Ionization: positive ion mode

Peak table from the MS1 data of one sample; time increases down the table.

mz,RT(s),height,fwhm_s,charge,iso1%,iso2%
189.032,84,1.1e1,8,-,-,-
125.028,84,1.2e1,7,-,-,-
139.027,84,9.1e0,6,-,-,-
175.029,84,9.1e0,4,-,-,-
281.041,84,8.1e0,5,-,-,-
102.100,85,6.1e0,7,-,-,-
111.035,85,1.0e1,8,-,-,-
202.939,86,7.1e0,3,-,-,-
115.039,86,1.0e1,11,-,-,-
135.950,86,7.1e0,7,-,-,-
135.029,87,5.6e0,3,-,-,-
261.052,88,3.0e1,11,-,-,-
320.130,89,2.3e1,3,-,-,-
143.037,89,5.0e1,3,-,-,-
187.028,89,1.7e1,3,-,-,-
243.978,89,1.4e1,4,-,-,-
228.046,90,3.0e1,3,-,-,-
445.943,90,1.1e1,4,-,-,-
407.113,90,5.5e0,4,-,-,-
189.122,90,2.8e1,3,-,-,-
187.106,90,1.9e1,4,-,-,-
140.005,90,1.8e1,4,-,-,-
392.973,90,9.1e0,3,-,-,-
147.032,91,3.7e1,3,-,-,-
130.054,91,2.9e1,2,-,-,-
157.013,91,4.9e1,4,-,-,-
230.987,91,4.3e1,3,-,-,-
673.119,91,2.6e1,4,-,-,-
201.957,92,3.4e1,5,-,-,-
287.971,92,3.3e1,3,-,-,-
263.950,92,3.3e1,3,-,-,-
229.149,92,3.2e1,5,-,-,-
113.028,94,5.1e0,3,-,-,-
365.077,94,9.1e0,5,-,-,-
115.982,94,5.1e0,5,-,-,-
186.952,95,9.1e0,2,-,-,-
102.096,96,1.1e1,6,-,-,-
130.012,96,9.1e0,6,-,-,-
135.944,96,5.1e0,3,-,-,-
148.063,96,8.1e0,6,-,-,-
